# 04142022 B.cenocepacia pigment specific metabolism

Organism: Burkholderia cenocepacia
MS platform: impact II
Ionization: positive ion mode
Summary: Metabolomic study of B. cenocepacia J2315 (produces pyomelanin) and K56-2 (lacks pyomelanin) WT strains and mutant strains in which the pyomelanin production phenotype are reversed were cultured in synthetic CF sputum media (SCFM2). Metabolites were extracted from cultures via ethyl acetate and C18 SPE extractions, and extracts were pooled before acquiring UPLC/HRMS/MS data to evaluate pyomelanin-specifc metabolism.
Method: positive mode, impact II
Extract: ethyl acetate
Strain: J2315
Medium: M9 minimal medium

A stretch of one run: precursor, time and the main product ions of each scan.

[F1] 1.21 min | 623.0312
MZ = [125.9910, 289.9436, 331.9532, 351.9583, 393.9714, 413.9773, 415.9727, 455.9882, 475.9917, 477.9886, 540.0054, 558.0167, 623.0305];
RelativeIntensity = [1384, 1492, 2088, 1785, 3078, 2314, 1466, 2490, 2385, 3779, 5755, 2399, 10000];

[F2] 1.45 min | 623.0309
MZ = [125.9912, 289.9440, 331.9536, 351.9600, 393.9702, 413.9752, 455.9865, 475.9926, 477.9893, 540.0078, 558.0155, 623.0307];
RelativeIntensity = [1031, 1453, 1706, 2270, 2843, 2252, 1652, 2328, 4740, 7963, 2402, 10000];

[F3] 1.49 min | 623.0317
MZ = [125.9910, 269.9352, 289.9423, 331.9544, 351.9612, 393.9700, 413.9770, 415.9729, 455.9870, 475.9933, 477.9894, 540.0068, 558.0156, 623.0315];
RelativeIntensity = [1287, 1008, 1404, 2420, 1371, 3702, 1730, 1636, 2785, 2911, 3647, 7903, 2043, 10000];

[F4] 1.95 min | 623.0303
MZ = [331.9553, 351.9594, 393.9708, 413.9761, 415.9727, 455.9891, 475.9916, 477.9876, 540.0051, 558.0161, 623.0307];
RelativeIntensity = [2077, 1807, 3427, 2708, 2480, 1552, 2911, 2746, 6770, 2433, 10000];

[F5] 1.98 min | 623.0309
MZ = [125.9924, 269.9371, 289.9432, 331.9556, 351.9596, 393.9709, 413.9778, 415.9716, 455.9857, 475.9944, 477.9910, 540.0057, 558.0142, 623.0315];
RelativeIntensity = [1109, 1378, 1416, 3197, 1501, 4277, 2173, 1805, 2500, 2979, 3807, 7820, 2788, 10000];

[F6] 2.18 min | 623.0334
MZ = [289.9400, 331.9549, 351.9614, 393.9698, 413.9767, 415.9724, 455.9887, 475.9937, 477.9897, 540.0065, 558.0148, 623.0308];
RelativeIntensity = [1327, 2500, 2320, 4075, 2572, 2255, 2657, 2453, 3965, 7511, 2781, 10000];

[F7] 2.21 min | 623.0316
MZ = [125.9916, 269.9380, 289.9443, 290.9266, 331.9533, 351.9605, 393.9704, 413.9771, 415.9734, 455.9866, 475.9956, 477.9899, 540.0048, 558.0154, 623.0313];
RelativeIntensity = [1528, 1020, 1874, 1117, 2388, 1613, 4044, 2665, 1922, 1904, 2486, 3394, 6683, 1822, 10000];

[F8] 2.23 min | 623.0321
MZ = [269.9369, 289.9438, 311.9480, 331.9530, 351.9599, 393.9699, 413.9783, 415.9752, 455.9880, 475.9933, 477.9897, 540.0069, 558.0165, 623.0300];
RelativeIntensity = [1168, 1333, 1184, 2628, 1516, 3030, 2476, 1861, 2445, 2990, 3902, 7559, 2781, 10000];

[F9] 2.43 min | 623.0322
MZ = [125.9919, 267.9436, 269.9383, 287.9460, 289.9439, 290.9282, 329.9569, 331.9534, 351.9615, 353.9544, 391.9746, 393.9733, 413.9765, 415.9734, 455.9872, 475.9945, 477.9880, 540.0062, 558.0193, 623.0318];
RelativeIntensity = [1603, 1160, 1590, 1171, 2627, 1544, 1526, 3629, 1872, 1545, 1137, 4407, 3493, 2544, 3587, 3736, 6636, 8666, 4038, 10000];

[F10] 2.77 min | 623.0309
MZ = [393.9755, 455.9859, 475.9952, 477.9890, 540.0057, 623.0295];
RelativeIntensity = [2860, 2521, 2494, 3415, 7745, 10000];

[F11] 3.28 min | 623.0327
MZ = [289.9453, 331.9534, 393.9703, 413.9778, 455.9879, 475.9922, 477.9901, 540.0049, 623.0300];
RelativeIntensity = [2022, 2167, 3361, 2062, 2525, 2635, 3085, 6467, 10000];

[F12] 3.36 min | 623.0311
MZ = [291.1442, 393.9720, 413.9768, 455.9853, 477.9893, 540.0056, 623.0325];
RelativeIntensity = [2397, 2484, 3187, 2242, 2948, 6951, 10000];

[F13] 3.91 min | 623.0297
MZ = [287.9470, 289.9417, 291.1440, 331.9539, 351.9590, 393.9731, 413.9769, 415.9721, 455.9874, 475.9933, 477.9888, 540.0070, 558.0158, 623.0298];
RelativeIntensity = [1288, 1885, 1699, 2356, 1421, 3150, 2180, 1922, 2481, 3053, 3683, 6792, 2731, 10000];

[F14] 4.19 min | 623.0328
MZ = [125.9922, 289.9433, 331.9541, 351.9607, 393.9709, 413.9758, 415.9736, 455.9869, 475.9911, 477.9877, 540.0068, 558.0121, 623.0310];
RelativeIntensity = [1332, 1518, 2446, 1478, 3377, 1630, 1815, 2631, 2215, 2939, 6434, 2738, 10000];

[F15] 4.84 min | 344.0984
MZ = [139.0836, 196.0934, 344.0985];
RelativeIntensity = [10000, 3235, 9365];

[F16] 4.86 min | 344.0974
MZ = [139.0840, 344.0977];
RelativeIntensity = [8564, 10000];

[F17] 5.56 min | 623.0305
MZ = [125.9912, 289.9448, 331.9561, 351.9569, 393.9697, 413.9770, 415.9709, 455.9871, 475.9936, 477.9883, 540.0052, 558.0149, 623.0302];
RelativeIntensity = [1180, 1422, 2228, 1329, 3437, 1851, 1314, 1972, 2120, 3734, 6885, 2431, 10000];

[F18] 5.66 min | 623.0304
MZ = [331.9539, 351.9610, 393.9713, 413.9760, 415.9725, 455.9877, 475.9962, 477.9893, 540.0066, 558.0163, 623.0322];
RelativeIntensity = [3063, 1834, 4276, 2055, 2029, 2777, 3332, 3796, 7108, 2981, 10000];

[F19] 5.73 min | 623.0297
MZ = [125.9925, 269.9360, 289.9448, 290.9272, 331.9520, 393.9699, 413.9776, 415.9720, 455.9864, 475.9940, 477.9909, 540.0055, 558.0168, 623.0316];
RelativeIntensity = [1080, 1216, 1655, 1189, 2874, 3588, 2669, 2051, 2940, 2824, 4093, 7924, 2355, 10000];

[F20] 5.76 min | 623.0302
MZ = [269.9341, 289.9424, 331.9529, 351.9612, 393.9698, 413.9783, 415.9744, 455.9900, 475.9921, 477.9893, 540.0056, 558.0169, 623.0321];
RelativeIntensity = [1238, 1299, 2366, 1708, 4181, 2135, 2134, 2616, 2498, 3233, 6365, 1980, 10000];

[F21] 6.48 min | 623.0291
MZ = [289.9433, 331.9527, 393.9696, 413.9756, 455.9848, 475.9919, 477.9901, 540.0056, 558.0169, 623.0298];
RelativeIntensity = [2088, 2641, 4120, 2374, 2587, 2278, 4915, 7003, 2376, 10000];

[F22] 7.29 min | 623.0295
MZ = [287.9478, 289.9432, 331.9553, 393.9721, 413.9786, 415.9710, 455.9884, 475.9951, 477.9880, 540.0051, 558.0179, 623.0324];
RelativeIntensity = [1521, 1839, 2010, 4011, 1875, 2069, 2721, 2166, 3939, 8115, 3643, 10000];

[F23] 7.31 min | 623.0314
MZ = [289.9409, 331.9523, 393.9696, 413.9772, 415.9738, 455.9866, 475.9947, 477.9875, 540.0053, 623.0289];
RelativeIntensity = [1615, 2183, 3683, 2349, 1932, 3013, 3536, 3977, 8043, 10000];

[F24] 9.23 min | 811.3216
MZ = [409.1615, 410.1660, 411.1688, 425.1404, 426.1454, 427.1378];
RelativeIntensity = [10000, 2107, 316, 5078, 907, 410];

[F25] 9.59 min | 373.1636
MZ = [119.0490, 208.1442, 209.1279, 218.1291, 237.1098, 275.1749, 292.2014, 302.1870];
RelativeIntensity = [10000, 1317, 3826, 1781, 1455, 2798, 3989, 3098];

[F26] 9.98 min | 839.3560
MZ = [281.0988, 367.1357, 453.1724, 454.1753, 455.1799];
RelativeIntensity = [639, 399, 10000, 2294, 1050];

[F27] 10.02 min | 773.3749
MZ = [83.0487, 101.0587, 175.0150, 231.0775, 275.0676, 331.1300, 332.1335, 344.2786, 385.2367, 387.1925, 388.1967, 773.3808];
RelativeIntensity = [293, 189, 1378, 641, 566, 10000, 1412, 183, 240, 8813, 1626, 352];

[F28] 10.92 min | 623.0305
MZ = [125.9915, 331.9532, 393.9701, 413.9741, 415.9719, 455.9869, 475.9923, 477.9893, 540.0070, 558.0152, 623.0311];
RelativeIntensity = [2119, 2393, 4132, 2708, 2351, 2932, 4334, 5802, 8703, 2099, 10000];

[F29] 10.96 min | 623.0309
MZ = [125.9906, 351.9588, 393.9698, 413.9779, 475.9919, 477.9872, 540.0075, 558.0185, 623.0323];
RelativeIntensity = [1761, 1927, 4275, 1901, 3130, 4066, 8225, 2562, 10000];

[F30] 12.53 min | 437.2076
MZ = [149.0227, 177.0014, 195.0125, 204.0174, 204.9807, 217.0545, 222.9919, 235.0629, 241.0023, 251.0741, 253.0748, 261.0425, 271.0840, 279.0541, 279.1063, 297.0649, 298.1313, 307.1370, 315.0766, 316.1428, 353.1260, 437.2079];
RelativeIntensity = [900, 847, 2498, 2216, 1193, 746, 1321, 880, 1243, 953, 1284, 1505, 1292, 2272, 1693, 3135, 1494, 6294, 1278, 939, 895, 10000];

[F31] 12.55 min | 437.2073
MZ = [177.0021, 195.0128, 204.0191, 204.9803, 222.9908, 235.0646, 241.0020, 251.0744, 253.0753, 261.0438, 270.1006, 271.0853, 279.0539, 279.1060, 297.0653, 298.1312, 307.1377, 315.0752, 316.1418, 353.1276, 409.1859, 437.2080];
RelativeIntensity = [732, 2180, 1821, 1565, 1348, 938, 1255, 1104, 887, 1854, 751, 958, 2546, 2010, 3521, 2271, 7725, 905, 877, 825, 762, 10000];

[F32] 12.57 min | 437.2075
MZ = [177.0018, 186.0073, 195.0126, 204.0179, 204.9798, 217.0539, 222.9909, 235.0637, 241.0014, 251.0751, 253.0738, 261.0436, 271.0846, 279.0541, 279.1060, 297.0651, 298.1324, 307.1375, 315.0762, 316.1425, 353.1276, 437.2076];
RelativeIntensity = [692, 1184, 2258, 1536, 978, 726, 1425, 1213, 914, 909, 1204, 2144, 883, 2095, 2056, 3413, 1819, 7632, 797, 875, 781, 10000];

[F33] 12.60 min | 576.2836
MZ = [149.0230, 150.0273, 195.0131, 205.0856, 223.0443, 251.0749, 279.1068, 279.1587, 280.1629, 301.1407, 302.1445, 307.1373, 437.2080, 437.7098, 438.2097];
RelativeIntensity = [1019, 126, 138, 332, 171, 212, 146, 687, 166, 10000, 1296, 141, 804, 433, 127];

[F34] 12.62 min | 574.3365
MZ = [70.0288, 105.0700, 122.0958, 149.0228, 150.0265, 186.0062, 191.1172, 195.0120, 204.0176, 205.0858, 206.0893, 223.0430, 261.0428, 279.0538, 279.1584, 280.1616, 297.0662, 301.1407, 353.1267, 437.2076, 437.7110, 438.2114];
RelativeIntensity = [176, 207, 262, 10000, 706, 165, 252, 356, 278, 3193, 455, 194, 197, 333, 3354, 458, 379, 1550, 199, 2131, 593, 186];

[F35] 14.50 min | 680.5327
MZ = [70.0645, 112.0277, 115.0862, 116.0703, 133.0964, 223.0475, 231.1424, 232.1448, 240.1465, 350.2576, 350.7591, 351.2607, 351.3003, 352.2845, 353.2652, 354.2687, 369.3093, 387.2404, 515.3945, 515.8966, 516.3999];
RelativeIntensity = [200, 763, 1581, 158, 153, 158, 3401, 188, 141, 3162, 1542, 369, 452, 217, 10000, 2064, 377, 197, 2629, 1663, 587];

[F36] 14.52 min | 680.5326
MZ = [70.0647, 112.0275, 115.0862, 116.0704, 133.0966, 159.0766, 223.0487, 231.1421, 232.1456, 333.2913, 350.2573, 350.7591, 351.2593, 351.2989, 352.2862, 353.2656, 354.2685, 369.3112, 515.3950, 515.8972, 516.3968];
RelativeIntensity = [216, 672, 2661, 243, 266, 213, 186, 2859, 208, 206, 2649, 1301, 356, 712, 448, 10000, 2360, 629, 2500, 1658, 514];

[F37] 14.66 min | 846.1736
MZ = [231.1434, 350.2580, 350.7597, 351.2606, 351.7617, 352.2556, 359.2643, 359.7659, 515.3962, 515.8978, 516.3993, 516.9017, 517.3918, 680.5366, 681.0363, 681.5417];
RelativeIntensity = [120, 10000, 4468, 1068, 204, 271, 338, 200, 4563, 3044, 1020, 299, 131, 288, 246, 154];

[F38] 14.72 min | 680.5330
MZ = [115.0863, 231.1427, 240.1480, 313.2732, 350.2579, 350.7595, 351.2603, 351.2997, 353.2657, 354.2693, 355.2710, 359.2636, 369.3111, 387.2427, 515.3956, 515.8979, 516.3989, 516.8995];
RelativeIntensity = [582, 1016, 132, 113, 5474, 2175, 533, 211, 10000, 2142, 127, 177, 155, 224, 2646, 1604, 614, 133];

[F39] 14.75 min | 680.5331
MZ = [115.0859, 231.1424, 240.1477, 313.2728, 350.2576, 350.7595, 351.2598, 351.2992, 351.7619, 352.2551, 352.2858, 353.2653, 354.2687, 355.2714, 359.2635, 369.3111, 387.2414, 515.3951, 515.8968, 516.3981, 516.9005];
RelativeIntensity = [548, 960, 238, 122, 5244, 2371, 506, 244, 133, 106, 137, 10000, 2383, 126, 216, 135, 215, 2461, 1761, 609, 130];

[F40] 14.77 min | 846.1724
MZ = [231.1431, 350.2572, 350.7591, 351.2605, 351.7606, 352.2547, 359.2641, 359.7629, 515.3952, 515.8964, 516.3982, 516.8989, 680.5317, 681.0347];
RelativeIntensity = [114, 10000, 4573, 1033, 321, 292, 437, 181, 4788, 2869, 983, 299, 302, 374];

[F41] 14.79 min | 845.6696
MZ = [350.2575, 350.7590, 351.2604, 351.7625, 359.2623, 515.3956, 515.8965, 516.3989, 516.8966, 680.5322, 681.0361];
RelativeIntensity = [10000, 3816, 1177, 235, 414, 4583, 3223, 787, 232, 375, 291];

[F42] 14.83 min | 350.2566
MZ = [81.0697, 95.0853, 109.1016, 112.0272, 131.0015, 149.0123, 231.1425, 239.2365, 295.1934, 313.2050, 313.2725, 314.2760, 331.2147, 335.2936, 350.2571];
RelativeIntensity = [1425, 1943, 1138, 1119, 2505, 1166, 1163, 3091, 1526, 1503, 2993, 1046, 2380, 1372, 10000];

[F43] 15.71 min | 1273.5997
MZ = [581.2426, 582.2462, 637.3054, 638.3087, 639.3120, 1273.6014];
RelativeIntensity = [1434, 387, 10000, 3438, 679, 4761];

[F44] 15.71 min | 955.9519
MZ = [393.0867, 525.1796, 581.2422, 582.2457, 583.2498, 637.3046, 638.3079, 639.3109, 640.3131];
RelativeIntensity = [109, 261, 3154, 938, 178, 10000, 3699, 813, 120];

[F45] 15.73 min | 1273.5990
MZ = [581.2420, 582.2468, 637.3051, 638.3084, 639.3110, 1273.6022];
RelativeIntensity = [1456, 413, 10000, 3352, 641, 3662];

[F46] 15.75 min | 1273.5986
MZ = [581.2430, 582.2467, 637.3057, 638.3094, 639.3132, 1273.6018];
RelativeIntensity = [1672, 491, 10000, 3799, 709, 2893];

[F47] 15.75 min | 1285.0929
MZ = [581.2413, 637.3043, 638.3079, 639.3095, 659.2868, 660.2896, 661.2905, 966.4454, 966.9451, 967.4435, 1273.6030, 1274.6046, 1275.6108, 1285.0936];
RelativeIntensity = [978, 10000, 3623, 735, 4883, 1749, 388, 877, 883, 586, 3757, 2905, 1063, 2257];

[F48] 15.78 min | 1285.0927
MZ = [581.2437, 637.3046, 638.3101, 639.3096, 654.3287, 659.2859, 660.2905, 966.4443, 966.9452, 967.4508, 1273.6011, 1274.6025, 1275.6066, 1285.0923];
RelativeIntensity = [952, 10000, 3796, 800, 428, 4517, 1630, 845, 1069, 706, 4287, 3228, 1206, 2783];

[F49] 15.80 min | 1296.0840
MZ = [637.3054, 638.3087, 639.3136, 654.3340, 659.2870, 659.7888, 660.2900, 661.2939, 677.2990, 974.9535, 975.4576, 975.9601, 977.4353, 977.9375, 978.4384, 978.9418, 979.4376, 1292.5742, 1293.0903, 1293.5996, 1294.1030, 1296.0865];
RelativeIntensity = [1338, 565, 139, 137, 10000, 312, 3469, 715, 177, 391, 535, 321, 1942, 1973, 1096, 484, 147, 258, 640, 923, 678, 3274];

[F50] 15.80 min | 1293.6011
MZ = [581.2407, 637.3062, 638.3104, 639.3090, 654.3317, 659.2870, 659.7900, 660.2905, 661.2942, 677.2966, 974.4273, 974.9553, 975.4595, 975.9647, 977.4371, 977.9370, 978.4381, 978.9421, 1290.6289, 1291.6316, 1293.6001];
RelativeIntensity = [114, 2524, 894, 246, 272, 10000, 278, 3015, 451, 172, 115, 657, 658, 341, 2018, 2212, 980, 280, 165, 211, 1361];

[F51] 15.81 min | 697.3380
MZ = [147.1169, 239.0470, 337.0232, 393.0862, 394.0897, 469.1161, 525.1796, 526.1815, 581.2427, 582.2463, 637.3052, 638.3090, 639.3126, 659.2864, 660.2906];
RelativeIntensity = [1274, 559, 1724, 3101, 564, 391, 2314, 479, 4375, 1255, 10000, 3376, 547, 3464, 1180];

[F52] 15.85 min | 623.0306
MZ = [115.0866, 125.9907, 269.9374, 289.9432, 290.9266, 291.9383, 331.9532, 351.9587, 353.9529, 393.9694, 413.9756, 415.9732, 433.1550, 455.9876, 457.9839, 475.9925, 477.9895, 540.0047, 541.0061, 558.0162, 621.3096, 623.0302];
RelativeIntensity = [918, 823, 949, 1654, 846, 1118, 2502, 1888, 929, 4201, 2648, 2303, 942, 2773, 822, 2357, 3818, 7049, 1102, 2697, 2984, 10000];

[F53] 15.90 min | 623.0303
MZ = [115.0861, 125.9906, 267.9414, 269.9360, 289.9435, 290.9274, 291.9391, 311.9474, 331.9524, 333.9495, 351.9602, 353.9543, 393.9699, 413.9764, 415.9722, 455.9865, 475.9933, 477.9891, 540.0068, 541.0110, 558.0187, 623.0320];
RelativeIntensity = [1746, 1633, 907, 1600, 1487, 907, 1029, 984, 3324, 992, 1856, 1263, 4750, 2766, 2050, 2851, 3726, 4912, 7632, 1167, 2647, 10000];

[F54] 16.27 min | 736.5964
MZ = [245.1586, 378.2890, 378.7910, 379.2914, 381.2969, 382.3010, 383.3033, 557.4426, 557.9435, 558.4440, 558.9479];
RelativeIntensity = [294, 2283, 1062, 320, 10000, 2061, 174, 1653, 1102, 384, 139];

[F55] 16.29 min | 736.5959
MZ = [245.1577, 378.2891, 378.7910, 379.2929, 381.2971, 382.3006, 383.3027, 557.4429, 557.9450, 558.4453, 558.9440];
RelativeIntensity = [254, 2522, 923, 270, 10000, 1935, 184, 1656, 1034, 283, 122];

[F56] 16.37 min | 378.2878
MZ = [85.1012, 95.0856, 112.0281, 131.0017, 149.0114, 267.2688, 323.2264, 341.2365, 341.3044, 359.2467, 378.2885];
RelativeIntensity = [1550, 1498, 2135, 3396, 1443, 3040, 1565, 2566, 3943, 2004, 10000];

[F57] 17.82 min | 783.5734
MZ = [189.0160, 301.1417, 393.2972, 394.3012, 395.3057, 413.2666, 414.2686];
RelativeIntensity = [165, 796, 10000, 2305, 277, 4785, 1118];

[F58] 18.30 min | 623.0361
MZ = [393.9710, 475.9937, 540.0060, 558.0175, 623.0297];
RelativeIntensity = [3790, 3496, 8047, 3748, 10000];

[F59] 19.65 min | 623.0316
MZ = [269.9350, 331.9524, 351.9640, 393.9710, 413.9759, 455.9881, 475.9937, 477.9881, 540.0055, 558.0194, 623.0318];
RelativeIntensity = [1860, 2556, 2134, 4710, 2761, 3403, 4164, 4032, 7844, 2729, 10000];

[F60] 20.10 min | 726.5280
MZ = [91.0540, 111.0449, 119.0854, 120.0887, 129.0546, 135.0807, 235.0963, 681.4732, 726.5297];
RelativeIntensity = [406, 316, 10000, 758, 470, 467, 493, 914, 2627];

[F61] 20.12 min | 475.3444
MZ = [136.9542, 150.9698, 152.9483, 166.9643, 168.9436, 182.9589, 193.0161, 194.0167, 200.9693, 207.0323, 209.0118, 210.0132, 211.0266, 225.0075, 227.0232, 249.0793, 265.0746, 267.0899, 268.0907, 283.0850, 305.1401, 475.3456];
RelativeIntensity = [992, 1990, 2094, 1797, 1085, 972, 10000, 1616, 812, 696, 2659, 676, 2189, 582, 1450, 3203, 1276, 2358, 606, 2192, 794, 9712];

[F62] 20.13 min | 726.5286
MZ = [91.0547, 111.0431, 119.0855, 120.0883, 129.0553, 135.0796, 235.0951, 681.4718, 682.4723, 726.5286];
RelativeIntensity = [285, 334, 10000, 955, 606, 562, 553, 782, 409, 2659];

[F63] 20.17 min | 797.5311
MZ = [100.0752, 118.0861, 119.0863, 195.0027, 797.5322];
RelativeIntensity = [482, 4946, 789, 10000, 4702];
